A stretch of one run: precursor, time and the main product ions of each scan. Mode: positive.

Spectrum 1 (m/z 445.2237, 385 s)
42.9209 250
70.0667 500
71.0750 250
73.0530 250
83.9620 250
85.9751 250
86.0950 250
136.0639 999
186.0966 500
217.0902 500
229.1449 500
313.9154 500
340.1718 749
340.9446 500
427.2111 500
429.7798 500
431.8480 500
432.8561 500

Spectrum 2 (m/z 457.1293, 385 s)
70.0656 491
88.0371 123
91.0424 123
99.0462 245
117.0590 245
156.0778 368
213.1286 491
243.0983 368
285.1190 245
341.1418 368
359.1570 491
377.1769 245
396.1076 245
397.0984 245
414.1165 368
421.1213 245
430.8614 245
439.1124 999

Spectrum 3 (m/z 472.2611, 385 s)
70.0679 239
113.0718 120
119.9966 120
129.1030 999
130.0612 120
183.1521 239
211.0634 239
226.1361 239
242.1198 239
244.1468 239
264.0474 239
357.1888 239
359.1570 239
374.0582 239
375.2143 239
428.2778 239
454.2541 239
455.2161 239

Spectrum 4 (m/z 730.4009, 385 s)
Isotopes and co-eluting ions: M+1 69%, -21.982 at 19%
109.9789 74
121.0875 74
181.8459 74
184.0643 74
226.1361 74
257.0741 74
312.1327 74
325.2027 74
353.0758 74
357.1861 148
357.3402 74
375.2061 74
420.1902 74
423.1165 74
428.2632 74
444.8234 74
472.2907 148
730.4016 999

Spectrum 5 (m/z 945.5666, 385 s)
203.0316 61
208.0201 61
233.1082 61
248.1288 61
249.0505 61
256.0543 61
268.2614 61
293.0375 61
311.2742 61
312.9675 61
354.3206 61
373.4415 61
380.9940 61
407.3408 61
461.6524 61
614.3033 122
730.4319 122
945.5565 999

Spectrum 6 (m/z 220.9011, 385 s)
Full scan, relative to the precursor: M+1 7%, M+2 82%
60.0501 333
62.9329 333
90.9955 333
106.1195 333
106.9332 333
112.0117 333
114.0212 333
125.0663 333
130.0741 333
132.0482 333
148.0819 333
151.8682 999
158.0681 666
189.0956 666
197.8921 333
204.1264 666
205.9920 333
207.8863 666

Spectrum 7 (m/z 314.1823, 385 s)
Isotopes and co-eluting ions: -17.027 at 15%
70.0656 414
79.9596 83
85.0278 83
96.0275 83
103.0368 83
109.1081 83
110.8768 83
126.0631 83
150.0345 83
156.9816 83
168.0648 83
169.1982 83
171.9937 83
176.1265 83
182.0885 165
188.1729 83
197.0942 83
217.1233 999

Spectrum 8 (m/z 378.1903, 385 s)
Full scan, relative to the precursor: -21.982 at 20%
70.0667 180
72.0832 60
84.0818 180
91.0344 60
94.0301 120
110.0732 180
122.0482 60
130.0901 180
134.1006 180
135.0903 60
146.1319 60
149.1098 60
161.9524 60
162.1367 60
177.1127 120
223.1136 999
276.0723 120
378.1902 120

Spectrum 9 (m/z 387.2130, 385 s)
46.0664 298
70.0691 446
116.0728 446
123.0548 595
134.0990 149
135.0249 149
136.0639 446
141.1064 149
147.9246 149
157.0520 149
158.1070 298
169.1415 149
199.9753 298
329.0332 298
330.0869 298
342.1523 298
346.0497 595
387.2132 999

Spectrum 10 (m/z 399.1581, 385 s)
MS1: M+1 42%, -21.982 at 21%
56.0482 110
61.9235 110
70.0679 110
71.0892 110
87.0365 110
97.0327 440
101.0564 110
102.0534 220
120.0659 110
136.0672 679
156.0761 110
187.1180 220
242.1614 220
250.1051 999
298.1089 220
340.9342 440
356.2465 220
387.2160 220

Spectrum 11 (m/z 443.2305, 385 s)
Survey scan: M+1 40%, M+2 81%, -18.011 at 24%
64.9670 155
70.0656 464
72.9869 155
116.0773 310
125.0600 155
136.0639 310
144.0717 310
145.0839 310
146.9247 155
156.9147 155
181.1056 774
227.1135 999
231.1106 310
245.1228 619
310.1718 310
328.1644 310
429.8556 310
430.8556 310

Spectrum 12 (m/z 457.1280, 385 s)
47.0262 210
59.9881 210
70.0667 210
81.0377 210
140.0201 105
152.1299 105
156.0813 420
243.0917 420
316.1854 210
341.1341 210
359.1490 832
377.1632 210
396.1160 210
411.2530 210
414.1423 210
430.8527 420
439.1212 999
457.1221 420

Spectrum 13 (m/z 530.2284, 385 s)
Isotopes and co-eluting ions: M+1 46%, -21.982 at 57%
88.0556 48
110.0673 48
172.0601 48
175.1227 48
186.1005 48
187.1141 48
197.1099 48
208.0667 48
240.0904 48
243.0917 48
271.1164 48
327.1316 145
374.0528 97
429.1828 97
457.1161 97
468.2252 97
512.2156 97
530.2308 999

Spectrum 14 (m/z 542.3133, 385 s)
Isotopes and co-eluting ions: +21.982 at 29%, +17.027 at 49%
67.0622 200
114.9038 200
136.0639 999
152.1368 200
194.9200 200
242.1264 400
244.1754 599
271.0308 200
299.1411 400
301.1912 599
309.3679 200
311.9812 200
315.8607 200
367.0811 400
429.2759 400
524.1193 400
524.2994 400
530.2502 400

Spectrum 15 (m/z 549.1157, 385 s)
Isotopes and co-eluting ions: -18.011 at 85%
58.9175 69
72.0868 69
76.0218 69
102.0563 69
140.0267 138
163.9635 69
169.0428 138
197.0488 138
243.0545 999
287.0444 276
295.1077 207
305.0596 138
309.0441 138
374.0473 138
381.2190 138
384.0891 276
531.1049 138
542.3309 207

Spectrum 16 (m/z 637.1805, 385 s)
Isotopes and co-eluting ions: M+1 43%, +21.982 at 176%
70.0691 27
180.9771 27
201.0400 55
205.1014 27
213.1060 27
217.2414 27
218.9203 27
229.1343 27
243.0523 82
273.0636 27
295.1053 27
307.0290 27
312.0656 27
320.1034 27
329.0739 27
330.0843 999
396.8828 27
637.1849 110

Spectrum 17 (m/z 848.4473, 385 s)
86.8936 151
191.9335 151
202.2054 151
228.9301 151
229.1598 151
262.1007 151
277.9272 151
330.0894 454
332.0815 151
359.1836 151
367.7762 151
384.2654 151
397.6587 151
460.2795 151
481.2264 151
518.1647 151
529.0276 151
848.4380 999

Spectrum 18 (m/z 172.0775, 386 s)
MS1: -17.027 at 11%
45.9720 83
49.9062 83
53.0662 83
56.0546 289
66.9001 83
69.9527 83
70.0726 96
74.0352 96
81.0491 96
82.0326 999
83.0707 96
95.9972 96
98.9805 96
100.0432 289
110.0762 96
112.1070 96
124.0906 289
126.0963 193

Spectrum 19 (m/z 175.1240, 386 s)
41.0397 44
42.0342 22
43.0296 44
56.0546 22
60.0578 89
68.0522 67
70.0668 999
71.0477 44
72.0833 44
74.0086 44
84.0818 67
88.0437 67
91.0639 44
98.0598 44
101.0211 44
130.0997 44
132.0498 67
147.0270 67

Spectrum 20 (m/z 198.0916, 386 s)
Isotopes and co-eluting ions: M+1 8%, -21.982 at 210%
44.9006 56
46.0473 56
55.0574 56
58.9984 56
60.0262 56
68.0522 56
70.0644 112
71.9521 56
80.0690 56
82.0186 112
84.0470 112
87.0404 56
94.0696 56
95.0632 56
96.0468 56
96.9981 56
98.9763 999
153.0639 112

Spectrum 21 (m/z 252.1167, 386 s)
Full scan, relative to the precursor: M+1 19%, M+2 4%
68.0534 131
69.0354 287
84.0470 999
85.0317 393
86.0624 131
87.0483 219
96.0495 131
98.0612 461
101.0606 131
104.0708 175
114.0588 701
124.0812 219
128.0735 281
130.0500 262
152.0779 175
170.0860 272
188.0959 412
206.1091 379

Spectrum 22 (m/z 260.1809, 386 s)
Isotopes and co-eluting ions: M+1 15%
46.0664 119
60.0796 71
70.0668 999
71.0631 119
84.0470 71
86.0990 119
88.0912 275
98.9777 342
104.1110 229
106.1123 71
112.0891 71
114.0723 119
115.0877 95
116.0713 119
125.0050 71
127.0053 119
172.1099 200
173.0959 186

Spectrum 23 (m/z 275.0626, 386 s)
70.0668 183
72.0821 61
74.0074 61
79.9182 61
81.0377 183
83.0643 61
84.0457 122
86.1003 61
86.8635 61
94.9933 122
98.9777 122
104.1138 122
109.0362 122
110.0688 61
111.0204 61
113.0016 999
156.0744 122
271.2090 122

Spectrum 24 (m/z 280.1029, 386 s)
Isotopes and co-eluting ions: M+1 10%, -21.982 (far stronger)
57.0714 93
58.0769 62
69.0692 31
86.1016 363
97.0299 62
104.1095 842
113.0031 62
114.0963 62
130.0805 62
142.0529 62
149.0275 459
150.0294 305
176.9968 62
180.0670 93
197.8407 62
202.0516 125
221.0256 999
262.1895 62

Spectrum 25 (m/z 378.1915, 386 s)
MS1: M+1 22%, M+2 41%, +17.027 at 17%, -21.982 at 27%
44.0478 100
84.0844 200
86.0990 100
94.0314 300
104.1167 100
110.0777 200
130.0917 200
134.1006 300
135.0838 200
149.0395 200
150.0345 200
177.1127 200
179.1159 500
188.0920 200
195.1144 200
221.0193 300
223.1199 999
233.0589 200

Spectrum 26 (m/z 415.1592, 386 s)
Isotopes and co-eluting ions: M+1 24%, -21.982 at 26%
123.0580 109
143.0379 41
195.0417 41
212.0754 27
220.0697 27
223.1178 41
225.0912 41
226.0833 68
243.1049 177
267.1049 27
269.0931 27
278.0866 27
295.1126 280
325.1191 27
380.1195 27
397.1517 54
398.1354 41
415.1612 999

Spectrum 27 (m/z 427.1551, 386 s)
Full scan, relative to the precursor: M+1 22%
70.0656 259
84.0535 130
97.0355 389
116.0304 130
130.0516 983
136.0639 950
137.0723 130
145.0349 259
165.0631 130
169.1434 389
200.9384 130
208.0302 130
250.1074 999
295.1174 259
298.1163 389
398.1298 259
415.1555 518
427.1531 259

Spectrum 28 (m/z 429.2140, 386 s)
41.0136 200
51.0706 200
70.0656 999
73.0470 200
75.1093 200
75.9557 200
88.0200 200
116.0758 799
130.0516 400
136.0656 400
171.1268 400
185.0953 400
199.1217 400
231.1106 599
250.1030 400
296.1347 799
298.1090 400
314.1571 599

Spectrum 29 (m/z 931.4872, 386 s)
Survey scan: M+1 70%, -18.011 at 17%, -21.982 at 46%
118.8555 33
165.8947 33
233.1812 33
244.2128 33
250.0941 33
271.0447 33
345.8172 67
355.9495 33
370.0302 33
405.8672 33
418.4090 33
472.0954 33
473.1372 33
488.9337 33
534.0531 33
618.2493 33
908.7823 67
931.4910 999

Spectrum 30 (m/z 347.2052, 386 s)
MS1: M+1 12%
44.0487 184
60.0436 138
72.0487 92
74.0618 184
84.0831 999
86.0638 138
101.1101 92
113.0733 92
128.0751 92
129.1078 520
130.0885 559
131.0907 138
147.1122 345
155.0840 92
166.1700 184
183.0856 138
234.1544 251
347.2090 230

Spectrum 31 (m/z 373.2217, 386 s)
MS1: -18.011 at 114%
60.0447 85
70.0656 169
84.0818 254
86.0677 85
101.1242 169
127.0877 85
129.1062 999
130.0917 85
136.0803 169
138.0547 85
138.9760 85
181.0584 169
198.0899 338
218.0064 338
244.1776 169
284.1398 169
329.1939 169
347.2063 169

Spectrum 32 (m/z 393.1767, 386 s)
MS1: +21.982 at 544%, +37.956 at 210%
72.0856 66
82.0288 66
84.0483 332
85.0407 66
87.0548 133
97.0341 66
110.0261 199
126.0553 999
129.1062 133
131.0536 133
138.0614 133
156.0375 199
173.0607 378
190.0864 266
204.0923 266
277.0189 133
352.0467 133
376.2823 133

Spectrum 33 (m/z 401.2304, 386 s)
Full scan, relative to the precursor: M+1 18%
70.0668 157
112.0936 102
113.0718 25
115.0922 83
116.0728 228
130.0516 80
140.0850 88
158.0982 37
175.1246 25
251.1219 39
255.1556 98
258.1659 62
269.1323 31
286.1665 233
304.1743 214
342.1810 39
383.2165 74
401.2316 999

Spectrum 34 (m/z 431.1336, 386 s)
70.0703 50
115.0907 50
116.0743 125
130.0548 50
147.0832 50
175.1302 50
227.1178 75
255.1579 75
258.1704 75
259.0722 50
286.1618 199
304.1718 161
311.0833 75
342.1836 50
353.2026 50
383.2248 100
401.2288 999
431.1329 553

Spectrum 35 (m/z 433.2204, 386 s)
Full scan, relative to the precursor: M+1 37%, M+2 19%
40.9606 246
70.0656 164
74.0594 164
88.0450 82
106.9652 82
112.0891 164
115.8972 82
116.0713 82
124.0875 82
126.0568 82
158.0558 164
175.1283 410
241.0844 164
248.1266 164
255.1175 164
273.1264 329
282.1534 164
433.2247 999

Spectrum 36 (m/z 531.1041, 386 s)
136.0607 333
140.0234 666
142.0245 333
144.9266 333
162.0258 333
215.0533 333
240.0970 333
241.0452 333
243.0523 999
254.1621 333
287.0540 333
306.3055 333
313.1889 333
317.3912 333
321.0269 333
374.0447 666
401.0261 999
433.2277 999

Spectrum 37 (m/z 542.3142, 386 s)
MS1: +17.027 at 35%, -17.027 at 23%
63.0634 75
70.0691 75
89.0050 75
92.1008 75
136.0639 224
149.0464 75
152.0640 75
157.0838 75
171.0790 75
204.0562 75
205.1699 75
229.0216 75
232.0859 75
236.8546 75
244.1776 75
301.1962 224
348.0815 149
542.3081 999

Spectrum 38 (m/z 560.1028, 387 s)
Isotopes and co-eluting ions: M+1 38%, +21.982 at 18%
118.0907 97
136.0689 939
235.1274 97
237.9763 97
299.0196 97
308.1135 97
330.0665 97
348.0815 999
376.0969 97
394.8920 97
396.0686 97
407.2217 193
412.3311 97
428.0540 193
428.8510 193
461.2269 97
465.4014 97
542.2590 193

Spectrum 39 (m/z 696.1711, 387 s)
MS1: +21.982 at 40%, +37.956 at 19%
98.9400 84
133.8420 84
136.0672 84
149.1751 84
159.1709 84
279.2126 84
279.8376 84
322.0198 84
332.0457 84
344.6630 84
348.0763 470
362.1115 84
374.0475 169
389.0601 253
541.0750 169
544.0867 253
560.3446 169
679.1436 999

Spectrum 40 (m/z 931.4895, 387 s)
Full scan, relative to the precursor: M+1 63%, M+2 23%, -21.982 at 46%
142.9370 26
174.7937 26
234.1479 26
279.0084 26
279.7295 26
285.8053 26
330.0742 26
348.0553 26
373.1754 26
390.0059 26
428.8481 26
466.8669 26
471.8450 52
474.1373 26
529.4480 26
544.0998 26
545.4250 26
931.4781 999

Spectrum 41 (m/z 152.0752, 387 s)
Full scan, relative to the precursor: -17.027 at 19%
41.0163 250
44.9213 250
46.0387 214
48.9743 214
52.9792 214
56.8994 214
57.0331 214
59.0512 214
60.0414 214
60.9190 214
79.0585 250
80.9958 250
92.9863 250
106.0687 500
107.0770 999
124.0701 250
134.0484 250
152.0760 500

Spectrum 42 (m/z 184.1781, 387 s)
42.0351 36
45.0353 141
56.0482 54
60.0816 155
70.0690 36
71.0761 387
74.0678 36
80.9756 54
83.0040 72
86.0988 999
92.0980 36
94.1145 36
98.9860 653
101.0125 36
104.1108 54
111.0069 54
125.0033 924
166.0701 54

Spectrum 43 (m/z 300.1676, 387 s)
53.0006 144
56.9249 144
57.0596 144
64.9284 144
70.0690 719
71.0524 144
86.0623 431
89.0592 144
91.9551 144
109.0889 144
110.0746 144
114.0361 144
125.0378 144
136.0539 144
153.8680 719
171.8793 287
203.1135 999
209.8807 719

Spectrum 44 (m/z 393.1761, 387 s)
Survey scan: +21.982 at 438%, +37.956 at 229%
70.0667 85
84.0469 618
85.0393 85
86.1014 85
87.0574 127
110.0303 85
126.0582 999
127.0527 85
131.0454 85
138.0595 85
144.0699 85
151.0362 85
156.0338 169
168.0719 85
173.0661 127
186.0830 127
190.0881 169
204.0941 169

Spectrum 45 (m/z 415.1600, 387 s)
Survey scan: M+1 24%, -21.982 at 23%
123.0547 76
126.0598 17
143.0343 21
195.0454 17
207.0763 8
208.0624 8
212.0689 46
225.0994 17
226.0788 43
243.1024 41
278.0792 17
295.1122 202
312.1298 17
340.1247 13
358.1399 21
397.1512 37
398.1320 25
415.1606 999

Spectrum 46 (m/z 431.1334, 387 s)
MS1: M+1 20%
63.0265 31
70.0667 31
123.0547 62
128.0638 31
129.1012 93
136.0621 31
235.0733 62
243.1046 62
259.0695 62
295.1170 124
311.0829 93
312.1298 62
319.1182 62
340.1169 62
398.1264 62
413.1186 62
415.1635 326
431.1323 999

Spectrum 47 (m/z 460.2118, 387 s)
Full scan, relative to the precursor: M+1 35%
70.0655 68
72.0760 34
84.0843 68
129.1060 34
133.0901 34
147.1154 34
159.0838 34
180.0912 102
181.0941 34
184.0812 34
194.1044 68
221.2009 34
223.1721 34
225.9795 34
313.1487 999
345.1637 68
363.9774 68
431.1323 312

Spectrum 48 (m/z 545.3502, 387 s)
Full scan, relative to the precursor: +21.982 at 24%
129.1076 45
155.0820 45
171.1229 22
181.0998 22
185.0989 22
260.2018 181
302.1575 45
313.1487 45
329.2368 45
347.2399 112
381.2405 45
399.2545 45
426.2990 45
501.3068 45
509.3311 45
527.1055 67
527.3378 160
545.3488 999

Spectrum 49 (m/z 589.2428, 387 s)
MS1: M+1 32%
41.0361 66
66.0646 66
75.8748 66
98.9161 66
113.0821 66
147.1188 66
152.0586 66
155.0942 66
180.0931 999
185.8779 66
199.1135 132
265.0392 132
280.0983 132
374.0605 132
501.3194 132
509.1028 198
527.0958 441
545.3455 328

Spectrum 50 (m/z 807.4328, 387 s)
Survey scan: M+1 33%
84.0920 24
101.1227 24
129.0852 24
152.9577 48
157.9196 24
178.0095 24
180.1026 24
187.9029 24
194.1397 24
204.9704 24
226.1612 24
237.9153 24
292.3111 24
298.7933 24
359.1592 48
527.1248 48
557.2841 120
807.4401 999

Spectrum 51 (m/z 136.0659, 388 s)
40.0198 22
43.0010 22
45.0118 22
45.9643 25
48.0260 22
53.9379 22
54.9083 22
55.9756 22
65.0168 51
67.0311 76
74.0243 25
76.0303 51
91.0584 76
92.0239 218
94.0409 76
94.9398 25
109.0537 76
119.0393 999

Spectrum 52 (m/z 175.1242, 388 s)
43.0314 34
56.0492 34
60.0577 68
70.0667 999
71.0488 51
84.0843 34
90.9297 34
98.0639 51
101.0224 34
112.0875 34
116.0742 51
130.1012 68
147.0268 51

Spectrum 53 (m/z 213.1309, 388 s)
68.0509 25
70.0655 999
82.0007 25
83.0642 38
93.0500 25
110.0731 63
110.9818 25
116.0742 50
151.1243 25
213.1345 25

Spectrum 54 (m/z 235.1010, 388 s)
45.0325 90
56.0482 180
57.0352 180
59.0664 90
60.0566 180
62.0518 90
62.9261 90
74.0617 999
84.0431 180
88.0436 180
110.0760 180
132.0690 180
151.8646 514
152.8690 180
179.8782 180
197.8859 180
207.8759 685
208.8761 180

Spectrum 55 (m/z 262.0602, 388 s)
56.0524 246
60.0795 246
61.0112 123
62.9841 123
84.0830 246
85.0510 123
86.1001 492
98.9818 123
105.0796 123
110.0746 123
118.0722 123
124.0435 123
130.0322 123
132.0803 123
134.1021 246
136.0408 123
142.0427 246
184.9708 999

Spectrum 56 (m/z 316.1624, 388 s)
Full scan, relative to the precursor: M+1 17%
41.0379 51
44.0514 51
55.9493 51
57.0713 51
60.0827 51
70.0667 999
84.0456 153
90.0581 102
102.0618 102
114.0601 51
116.0742 153
118.0692 51
141.1079 51
155.0925 102
199.1155 153
201.0956 102
227.1069 102
245.1181 102

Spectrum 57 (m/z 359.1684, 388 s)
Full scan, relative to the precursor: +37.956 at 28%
63.0890 110
70.0678 439
86.0610 999
102.1215 110
104.1123 110
121.0688 110
122.0838 110
123.0531 110
125.0064 220
134.0874 110
136.0687 110
143.0881 570
147.0779 110
167.1113 220
171.0824 330
184.0755 549
189.0915 220
250.0938 220

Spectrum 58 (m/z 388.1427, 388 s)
70.0655 622
71.0867 373
72.0844 249
84.0882 249
98.0722 373
101.0633 373
111.0484 373
115.0378 249
129.0597 999
158.0927 249
201.0956 373
202.0973 249
210.0945 498
211.1306 249
242.0780 249
255.1104 249
359.1326 373
388.1370 373

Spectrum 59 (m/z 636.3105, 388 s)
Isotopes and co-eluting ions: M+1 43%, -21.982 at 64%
115.8850 41
129.0517 41
147.0796 41
172.1041 41
173.0938 41
201.0936 41
227.0794 41
244.1378 41
256.0923 41
267.0449 41
316.3150 41
330.0788 83
346.1461 41
357.1963 41
363.0449 41
374.0524 41
456.7611 83
636.3154 999

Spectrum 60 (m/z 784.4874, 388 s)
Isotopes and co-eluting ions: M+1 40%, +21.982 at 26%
61.0781 17
82.9042 17
86.0975 17
101.0789 17
120.0827 17
129.1092 17
163.8608 17
184.0793 17
213.1694 17
216.1633 17
228.1162 17
240.1293 17
244.0982 17
244.8783 33
277.7371 17
470.3223 50
636.3047 50
784.4915 999

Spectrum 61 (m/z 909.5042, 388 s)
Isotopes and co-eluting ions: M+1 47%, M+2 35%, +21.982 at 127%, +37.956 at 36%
136.0851 70
231.7902 70
254.8882 70
261.1503 70
283.9334 70
303.9631 70
319.3215 70
330.0839 140
341.8635 70
428.2366 140
464.1041 70
556.7070 70
596.3439 140
685.5965 140
756.0932 140
784.4875 575
836.8553 140
909.4930 999

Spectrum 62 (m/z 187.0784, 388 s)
40.9605 200
65.0010 200
70.0702 200
73.9203 200
76.0414 599
84.0457 999
87.1046 200
88.0278 200
97.0285 200
104.0177 200
108.0464 200
113.0045 200
123.0969 200
124.0749 200
125.9037 171
126.0694 200
142.0394 200
163.1582 200

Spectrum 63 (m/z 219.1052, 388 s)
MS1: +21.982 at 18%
41.0406 100
44.0505 410
46.0673 50
60.0436 50
70.0655 50
76.0047 50
81.0465 50
82.0644 50
84.0496 999
85.0329 100
98.9776 151
102.0591 251
126.0520 100
130.0596 251
146.0605 100
148.0699 151
156.0690 151
184.0718 100

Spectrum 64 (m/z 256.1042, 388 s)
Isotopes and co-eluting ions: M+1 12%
45.0335 57
58.0694 57
60.0860 115
69.0155 57
71.0738 57
84.0431 57
86.0976 459
89.0633 115
95.0508 57
97.9401 57
104.1095 999
123.0641 115
124.0686 172
125.0034 697
130.0516 115
154.9561 115
166.0702 230
184.0813 230

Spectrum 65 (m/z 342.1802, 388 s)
46.0664 125
49.9916 125
53.0017 125
59.9445 125
70.0655 999
71.0619 125
83.0578 125
84.0444 125
85.0783 125
97.0880 125
104.1195 125
110.0850 250
116.0803 250
125.0568 125
199.0998 250
209.0997 250
227.1134 375
245.1183 500

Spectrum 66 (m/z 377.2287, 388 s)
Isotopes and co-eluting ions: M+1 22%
70.0655 170
74.0618 67
112.0905 83
116.0727 129
130.0996 83
157.1066 67
158.0999 192
159.0786 83
175.1263 573
203.1116 141
254.1306 107
259.1489 235
276.1843 67
298.1671 67
315.1940 67
333.1989 195
359.2127 83
377.2313 999

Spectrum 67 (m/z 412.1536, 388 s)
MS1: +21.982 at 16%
74.0606 163
130.0532 407
139.9868 81
142.0528 163
144.0076 81
152.0778 163
157.1136 81
175.1152 407
184.0813 163
188.0938 163
216.0932 999
227.0562 163
234.1069 326
245.0699 244
273.0635 163
291.0703 407
333.2040 326
377.2341 407

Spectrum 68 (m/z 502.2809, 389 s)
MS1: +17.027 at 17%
51.0585 87
59.0491 87
84.0431 87
115.0921 87
120.8448 87
151.0570 87
156.0883 87
170.0144 87
170.8933 87
175.1189 87
199.1137 87
204.1384 87
235.0605 174
243.0544 174
344.1750 174
352.2021 174
368.0456 261
502.2800 999

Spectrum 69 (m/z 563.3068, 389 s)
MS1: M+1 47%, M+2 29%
70.0691 124
72.0820 124
104.0621 124
129.1045 248
146.0707 62
160.1083 62
164.0228 62
185.0952 62
187.0775 62
219.9799 124
246.1932 186
260.1657 124
311.9215 124
339.7104 124
368.0321 124
377.2395 310
502.2768 248
563.3056 999

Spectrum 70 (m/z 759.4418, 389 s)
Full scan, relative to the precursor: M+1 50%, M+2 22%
129.1061 10
159.7991 10
166.8772 19
184.0813 19
194.7944 10
195.7646 10
246.1866 10
260.1385 10
281.0518 10
281.8795 10
282.0659 10
294.9555 10
306.2167 10
377.2422 19
504.1368 19
563.3123 39
757.1065 19
759.4478 999

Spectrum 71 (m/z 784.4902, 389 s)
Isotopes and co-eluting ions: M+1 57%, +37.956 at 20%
201.8318 14
213.1326 14
231.2686 14
232.0750 14
240.1382 14
258.1499 14
310.1741 14
315.1940 14
316.2028 14
331.7792 14
333.8430 14
371.2393 29
381.4164 14
390.9971 14
470.3134 29
470.6884 29
759.4285 174
784.4881 999

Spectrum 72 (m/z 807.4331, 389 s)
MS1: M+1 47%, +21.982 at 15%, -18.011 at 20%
227.8023 12
251.1663 24
255.0522 12
273.7444 12
280.1079 36
307.1889 12
311.1501 12
317.2983 12
336.3514 12
359.1568 24
366.9841 12
372.2690 12
449.2774 24
557.2712 69
758.8283 24
784.4881 131
804.9467 24
807.4366 999

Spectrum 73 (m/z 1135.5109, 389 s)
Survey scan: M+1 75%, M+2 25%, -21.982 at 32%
50.9611 23
148.0904 23
173.1198 23
242.7871 23
279.2430 23
286.1830 23
288.1311 23
308.8538 23
330.0867 23
335.8283 23
337.2541 23
358.9225 23
369.3031 23
602.0930 47
800.7615 47
807.4446 237
929.9297 47
1135.5232 999

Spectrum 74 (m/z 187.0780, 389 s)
40.9641 285
42.0360 333
43.9955 285
49.0098 285
55.0208 285
60.0447 285
61.0419 285
69.0517 285
70.0667 333
70.9684 285
71.0797 285
79.0910 333
84.0496 999
88.0252 666
97.0479 333
114.0287 333
124.0733 333
127.9780 333

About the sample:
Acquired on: ABI Sciex 6600 TripleTOF
This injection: run type: pooled QC; chromatography: Reversed phase; ACQUITY UPLC BEH Amide (100 x 2.1mm,1.7um); treatment: quality control; sample source: MCF-7 cell; material: Breast cancer cells
Study: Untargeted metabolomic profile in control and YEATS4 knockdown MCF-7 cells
